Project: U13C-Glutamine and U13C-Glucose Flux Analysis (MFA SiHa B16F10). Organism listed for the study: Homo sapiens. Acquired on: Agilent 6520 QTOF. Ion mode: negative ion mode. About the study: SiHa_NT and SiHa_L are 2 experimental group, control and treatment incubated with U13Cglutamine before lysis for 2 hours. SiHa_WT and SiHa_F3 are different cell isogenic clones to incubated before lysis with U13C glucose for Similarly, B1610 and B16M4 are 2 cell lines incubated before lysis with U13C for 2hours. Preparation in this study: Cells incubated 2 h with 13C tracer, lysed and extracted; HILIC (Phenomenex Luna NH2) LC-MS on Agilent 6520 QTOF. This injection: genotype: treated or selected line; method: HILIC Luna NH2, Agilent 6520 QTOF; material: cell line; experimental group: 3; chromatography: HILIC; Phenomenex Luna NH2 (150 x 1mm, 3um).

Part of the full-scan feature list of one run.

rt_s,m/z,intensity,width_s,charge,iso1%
1435,276.941,2.0e3,9,-,-
1435,175.967,1.6e3,13,-,-
1435,254.964,1.4e3,12,-,-
1435,863.742,1.3e3,259,-,-
1435,208.079,1.3e3,13,-,-
1436,379.918,3.0e3,13,-,-
1436,761.767,2.3e3,287,-,-
1436,264.017,1.4e3,13,-,-
1436,285.109,1.4e3,10,-,-
1436,741.762,1.3e3,136,-,-
1436,786.762,1.3e3,102,-,-
1436,286.923,1.2e3,11,-,-
1437,416.881,4.2e3,13,1,26
1437,477.847,3.7e3,15,-,-
1437,516.826,2.0e3,8,-,-
1437,340.905,1.9e3,13,-,-
1437,684.794,1.8e3,13,-,-
1437,198.964,1.6e3,11,-,-
1438,455.843,4.6e3,13,-,-
1438,132.947,2.7e3,9,-,-
1438,317.899,2.2e3,14,-,-
1438,778.774,1.6e3,187,-,-
1438,271.891,1.1e3,10,-,-
1439,176.944,2.6e3,5,-,-
1439,138.947,2.5e3,4,-,-
1439,544.847,2.0e3,88,-,-
1439,436.979,2.0e3,11,-,-
1439,177.050,1.4e3,11,-,-
1439,603.820,1.2e3,14,-,-
1440,537.814,2.3e3,13,-,-
1440,422.870,1.4e3,13,-,-
1440,717.763,1.4e3,76,-,-
1440,208.945,1.2e3,6,-,-
1441,501.845,4.1e3,13,-,-
1441,512.801,1.8e3,29,-,-
1441,702.796,1.5e3,67,-,-
1441,593.783,1.3e3,22,-,-
1442,434.978,1.5e3,16,1,42
1442,559.816,1.4e3,15,-,-
1444,762.765,2.0e3,175,-,-
1444,736.767,1.3e3,117,-,-
1445,192.904,4.0e3,118,-,-
1445,684.787,1.9e3,157,1,53
1445,330.996,1.6e3,10,-,-
1445,208.071,1.2e3,15,-,-
1446,374.854,3.1e3,51,1,34
1446,271.881,1.2e3,110,-,-
1447,516.849,1.8e3,10,-,-
1447,562.830,1.3e3,16,-,-
1447,434.830,1.2e3,16,-,-
1448,442.870,4.0e3,164,-,-
1448,492.805,1.9e3,20,-,-
1448,516.814,1.8e3,10,-,-
1448,195.033,1.6e3,44,-,-
1448,175.959,1.3e3,6,-,-
1448,350.915,1.2e3,5,-,-
1448,803.769,1.1e3,27,-,-
1449,340.895,1.8e3,17,-,-
1450,408.828,2.9e3,165,-,-
1450,212.911,1.8e3,8,-,-
1450,390.817,1.7e3,24,-,-
1450,285.097,1.3e3,11,-,-
1451,330.848,3.3e3,153,-,-
1451,450.783,1.6e3,13,-,-
1451,538.801,1.5e3,17,-,-
1452,623.822,1.8e3,114,-,-
1452,698.766,1.6e3,118,-,-
1452,350.857,1.3e3,76,-,-
1453,502.837,3.1e3,165,-,-
1453,348.859,2.4e3,143,-,-
1453,330.897,2.0e3,28,-,-
1453,312.838,1.2e3,14,-,-
1456,392.850,2.0e3,26,-,-
1456,345.013,1.5e3,19,-,-
1456,296.884,1.5e3,49,-,-
1456,150.941,1.4e3,13,-,-
1456,593.777,1.3e3,19,-,-
1457,314.880,3.1e3,30,-,-
1457,116.963,2.7e3,157,-,-
1457,358.880,2.2e3,157,-,-
1457,212.913,1.9e3,14,-,-
1457,742.759,1.6e3,101,-,-
1457,176.979,1.3e3,14,-,-
1457,196.995,1.2e3,25,-,-
1457,438.877,1.1e3,8,-,-
1458,272.882,2.4e3,76,-,-
1458,174.059,2.0e3,30,-,-
1459,276.881,2.7e3,21,-,-
1459,379.909,2.7e3,162,-,-
1459,114.927,1.4e3,63,-,-
1459,264.008,1.2e3,43,-,-
1459,486.801,1.2e3,17,-,-
1460,132.937,2.6e3,73,-,-
1460,595.799,2.4e3,37,-,-
1461,259.922,4.6e3,171,-,-
1461,254.956,1.8e3,33,-,-
1462,864.740,1.9e3,144,-,-
1463,340.897,1.6e3,25,-,-
1463,648.806,1.1e3,11,-,-
1464,560.807,3.7e3,177,-,-
1464,345.016,1.2e3,12,-,-
1466,501.839,4.0e3,165,-,-
1466,313.900,1.2e3,17,-,-
1466,208.073,1.2e3,36,-,-
1467,176.933,2.7e3,29,-,-
1467,212.912,1.9e3,92,-,-
1467,285.095,1.3e3,17,-,-
1467,417.867,1.2e3,10,-,-
1468,382.905,1.3e3,80,-,-
1468,176.979,1.3e3,9,-,-
1470,356.995,1.9e3,79,-,-
1472,561.818,1.6e3,16,-,-
1472,276.930,1.5e3,18,-,-
1473,176.937,2.2e3,15,-,-
1473,576.827,1.2e3,10,-,-
1474,733.769,1.5e3,77,-,-
1474,942.716,1.3e3,131,-,-
1474,355.856,1.3e3,64,-,-
1475,760.767,3.8e3,282,-,-
1475,174.056,1.9e3,7,-,-
1476,350.914,1.4e3,39,-,-
1477,559.809,1.8e3,165,-,-
1477,196.992,1.2e3,14,-,-
1478,314.879,3.1e3,8,-,-
1478,1001.920,1.3e3,53,-,-
1479,332.885,2.4e3,8,-,-
1479,312.837,1.4e3,20,-,-
1479,296.880,1.3e3,24,-,-
1479,664.779,1.1e3,136,-,-
1480,551.810,2.2e3,61,-,-
1480,516.817,2.1e3,21,-,-
1481,683.790,2.3e3,162,-,-
1481,434.971,1.7e3,58,-,-
1481,864.745,1.4e3,5,-,-
1481,508.809,1.2e3,59,-,-
1482,639.783,3.4e3,294,-,-
1482,562.822,1.2e3,5,-,-
1483,307.079,1.2e3,50,-,-
1484,260.920,3.1e3,175,-,-
1485,320.887,1.7e3,71,-,-
1485,543.849,1.2e3,49,-,-
1486,208.071,1.5e3,79,-,-
1488,196.908,3.0e3,8,-,-
1488,726.789,1.7e3,263,-,-
1489,516.800,2.3e3,10,-,-
1489,840.742,1.3e3,251,1,54
1490,381.905,1.4e3,48,-,-
1490,806.988,1.3e3,142,-,-
1491,839.745,1.4e3,176,-,-
1491,450.796,1.3e3,5,-,-
1491,434.833,1.3e3,15,-,-
1491,362.896,1.3e3,36,-,-
1492,317.892,2.5e3,78,-,-
1493,503.835,1.3e3,94,-,-
1493,196.993,1.3e3,37,-,-
1494,516.810,2.2e3,8,-,-
1494,319.889,2.1e3,71,-,-
1494,275.107,1.5e3,95,-,-
1494,555.809,1.3e3,31,-,-
1494,195.036,1.2e3,6,-,-
1495,492.800,2.2e3,61,-,-
1495,193.055,1.4e3,86,-,-
1496,390.815,1.8e3,41,-,-
1497,330.897,2.0e3,55,-,-
1499,332.880,2.5e3,8,-,-
1499,512.795,1.7e3,67,-,-
1500,556.803,1.2e3,60,-,-
1501,598.820,1.6e3,134,-,-
1501,285.096,1.3e3,42,-,-
1502,296.882,1.3e3,27,-,-
1504,176.934,2.5e3,28,-,-
1504,264.008,1.4e3,24,-,-
1504,312.837,1.3e3,11,-,-
1504,562.824,1.3e3,82,-,-
1505,339.897,4.4e3,170,-,-
1505,399.864,4.2e3,170,-,-
1505,864.738,1.9e3,120,-,-
1505,736.769,1.8e3,55,-,-
1506,786.757,1.7e3,169,-,-
1506,254.957,1.6e3,13,-,-
1506,373.865,1.6e3,77,-,-
1506,195.032,1.2e3,11,-,-
1507,348.862,1.9e3,7,-,-
1507,514.948,1.2e3,85,-,-
1508,630.787,1.7e3,10,-,-
1509,177.041,1.5e3,38,-,-
1510,674.784,1.4e3,41,-,-
1510,717.759,1.3e3,123,-,-
1512,648.809,1.2e3,60,-,-
1513,436.970,2.7e3,69,-,-
1513,434.829,1.5e3,11,-,-
1514,597.817,2.1e3,121,-,-
1514,174.059,1.9e3,41,-,-
1514,702.798,1.2e3,38,1,48
1515,332.883,2.2e3,5,-,-
1516,362.896,1.2e3,45,-,-
1517,374.853,3.0e3,109,1,26
1518,654.756,1.4e3,77,-,-
1518,350.912,1.2e3,19,-,-
1519,436.972,1.9e3,11,-,-
1519,659.790,1.3e3,154,-,-
1520,330.998,1.6e3,112,-,-
1520,417.871,1.5e3,58,-,-
1520,177.038,1.4e3,20,-,-
1521,295.892,2.3e3,24,-,-
1521,983.003,1.4e3,47,-,-
1521,1001.922,1.3e3,24,-,-
1521,434.834,1.3e3,16,-,-
1523,332.885,2.1e3,11,-,-
1524,272.883,1.7e3,8,-,-
1524,450.788,1.6e3,12,-,-
1524,438.884,1.2e3,50,-,-
1525,332.879,2.1e3,15,-,-
1527,176.937,2.0e3,20,-,-
1527,312.837,1.3e3,41,-,-
1528,595.795,2.9e3,59,-,-
1528,512.795,1.7e3,81,-,-
1528,674.793,1.6e3,28,-,-
1528,673.771,1.2e3,37,-,-
1528,212.914,1.2e3,14,-,-
1529,373.865,1.6e3,22,-,-
1529,270.931,1.5e3,10,-,-
1529,345.013,1.4e3,67,-,-
1530,593.778,1.7e3,150,-,-
1530,198.954,1.7e3,77,-,-
1531,699.794,1.8e3,23,-,-
1531,390.817,1.4e3,19,-,-
1531,313.899,1.4e3,68,-,-
1532,285.098,1.5e3,25,-,-
1533,314.880,3.5e3,88,-,-
1533,735.770,2.0e3,242,-,-
1534,264.007,1.4e3,34,-,-
1534,611.789,1.2e3,111,-,-
1535,657.793,3.8e3,180,-,-
1535,478.838,2.5e3,100,-,-
1535,276.931,1.7e3,8,-,-
1536,272.882,1.7e3,74,-,-
1536,837.746,1.5e3,125,-,-
1537,392.850,2.3e3,148,1,30
1537,177.042,1.4e3,7,-,-
1537,654.747,1.4e3,10,-,-
1538,658.791,2.8e3,179,-,-
1538,942.716,1.3e3,116,-,-
1539,296.882,1.3e3,14,-,-
1541,551.804,2.0e3,5,-,-
1542,168.964,1.9e3,176,-,-
1542,196.993,1.3e3,67,-,-
1543,655.794,3.5e3,286,-,-
1544,254.955,1.8e3,60,-,-
1544,702.796,1.3e3,43,-,-
1544,381.903,1.3e3,21,-,-
1544,176.980,1.1e3,15,-,-
1545,434.833,1.3e3,28,-,-
1547,537.807,2.9e3,168,-,-
1547,355.855,1.4e3,71,-,-
1548,516.808,2.4e3,47,-,-
1548,699.796,1.9e3,29,-,-
1549,330.898,1.7e3,55,-,-
1549,631.798,1.1e3,7,-,-
1550,296.886,1.3e3,9,-,-
1551,613.786,2.2e3,182,-,-
1551,340.894,1.9e3,135,-,-
1551,556.804,1.1e3,97,-,-
1553,168.966,1.8e3,10,-,-
1553,208.073,1.5e3,9,-,-
1553,742.758,1.5e3,71,-,-
1553,208.938,1.3e3,6,-,-
1553,865.738,1.2e3,97,-,-
1553,648.813,1.1e3,26,-,-
1554,192.903,2.5e3,8,-,-
1554,433.838,1.2e3,6,-,-
1555,332.884,2.5e3,71,-,-
1555,631.792,1.3e3,6,-,-
1556,408.832,1.8e3,12,-,-
1557,690.762,1.3e3,62,-,-
1558,733.768,1.7e3,90,-,-
1558,674.787,1.5e3,28,-,-
1559,270.884,4.0e3,12,-,-
1561,551.816,2.5e3,16,-,-
1561,417.872,1.3e3,56,-,-
1561,285.097,1.3e3,29,-,-
1562,630.792,2.4e3,156,1,41
1562,538.805,1.6e3,182,-,-
1562,212.912,1.4e3,49,-,-
1562,176.978,1.2e3,6,-,-
1563,478.838,2.5e3,69,-,-
1564,508.810,1.4e3,82,-,-
1565,452.820,2.4e3,159,-,-
1565,319.888,2.2e3,98,-,-
1565,598.825,1.4e3,13,-,-
1565,175.960,1.3e3,9,-,-
1565,381.906,1.3e3,33,-,-
1566,350.915,1.2e3,24,-,-
1567,673.765,1.3e3,11,-,-
1568,331.001,1.6e3,9,-,-
1568,270.932,1.5e3,36,-,-
1568,582.811,1.4e3,51,-,-
1569,313.898,1.6e3,27,-,-
1570,674.790,1.6e3,37,-,-
1570,390.813,1.4e3,39,-,-
1570,631.787,1.2e3,8,-,-
1572,175.957,1.8e3,157,-,-
1572,561.812,1.7e3,40,-,-
1574,654.751,1.4e3,32,-,-
1575,374.849,2.9e3,12,-,-
1575,736.768,1.5e3,74,-,-
1575,254.958,1.4e3,9,-,-
1575,623.821,1.4e3,30,-,-
1575,673.774,1.4e3,13,-,-
1576,551.808,2.5e3,35,-,-
1576,516.802,2.5e3,12,-,-
1576,400.862,2.1e3,171,-,-
1576,177.040,1.7e3,45,-,-
1577,637.786,3.0e3,165,-,-
1577,459.830,1.8e3,167,-,-
1577,864.742,1.5e3,8,-,-
1578,270.883,3.6e3,9,-,-
1579,276.926,1.6e3,49,-,-
1579,631.793,1.2e3,44,-,-
1580,632.789,1.2e3,64,-,-
1580,623.827,1.2e3,22,-,-
1581,381.908,1.1e3,11,-,-
1582,612.786,4.6e3,180,-,-
1582,716.760,2.1e3,257,-,-
1582,690.763,1.5e3,55,-,-
1583,699.795,1.8e3,27,-,-
1583,590.768,1.1e3,126,-,-
1584,254.907,3.6e3,175,-,-
1584,314.878,3.5e3,19,-,-
1584,812.748,1.7e3,194,-,-
1585,514.947,1.3e3,73,-,-
1585,648.808,1.1e3,82,1,56
1586,317.892,2.5e3,90,-,-
1586,331.001,1.4e3,8,-,-
1587,813.747,1.2e3,41,-,-
1588,654.755,1.5e3,6,-,-
1589,320.887,1.5e3,95,-,-
1590,554.817,3.0e3,183,-,-
1590,235.923,1.5e3,161,-,-
1590,555.814,1.4e3,113,-,-
1590,562.826,1.3e3,23,-,-
1591,804.768,1.4e3,31,-,-
1592,698.758,1.6e3,138,-,-
1593,734.770,3.1e3,269,-,-
1593,176.937,1.8e3,11,-,-
1593,708.775,1.8e3,151,-,-
1593,598.822,1.4e3,29,-,-
1593,674.778,1.4e3,27,-,-
1595,390.817,1.4e3,26,-,-
1596,595.792,3.0e3,47,-,-
1596,614.784,1.8e3,189,-,-
1597,492.801,2.8e3,128,-,-
1597,265.005,1.2e3,20,-,-
1598,553.818,3.8e3,221,-,-
1598,632.794,1.1e3,19,-,-
1599,551.806,2.4e3,15,-,-
1600,276.880,3.2e3,76,-,-
1600,314.880,3.0e3,33,-,-
1600,296.884,1.8e3,11,-,-
1600,673.771,1.3e3,10,-,-
1601,596.805,3.4e3,13,-,-
1601,416.266,1.5e3,7,-,-
1601,381.904,1.4e3,31,-,-
1601,450.788,1.3e3,14,-,-
1601,312.838,1.2e3,26,-,-
1602,672.753,2.2e3,185,-,-
1602,434.972,1.7e3,98,-,-
1603,491.802,3.4e3,103,-,-
1603,373.867,1.9e3,82,-,-
1604,550.768,3.9e3,167,-,-
1604,654.754,1.3e3,18,-,-
1605,340.898,1.7e3,14,-,-
1605,348.861,1.5e3,37,-,-
1605,400.866,1.5e3,8,-,-
1605,514.946,1.2e3,18,-,-
1607,330.998,1.6e3,40,-,-
1608,253.024,2.8e3,7,-,-
1608,176.941,1.7e3,9,-,-
1609,138.936,4.1e3,203,-,-
1609,276.883,3.1e3,34,-,-
1609,508.812,1.6e3,26,1,46
1609,215.914,1.2e3,23,-,-
1610,196.906,4.5e3,213,-,-
1610,295.890,3.0e3,194,-,-
1610,355.857,1.6e3,46,-,-
1611,390.965,1.9e3,244,-,-
1612,628.746,1.7e3,98,-,-
1613,195.033,1.3e3,7,-,-
1614,312.986,3.9e3,264,-,-
1614,285.048,2.9e3,189,-,-
1614,489.295,1.4e3,8,-,-
1614,270.934,1.2e3,17,-,-
1615,621.349,1.2e3,10,-,-
1616,192.906,1.6e3,7,-,-
1617,268.157,1.6e3,17,-,-
1617,402.194,1.2e3,25,-,-
1618,216.915,1.3e3,51,-,-
1618,635.355,1.2e3,9,-,-
1618,669.370,1.1e3,15,-,-
1619,196.995,1.6e3,31,-,-
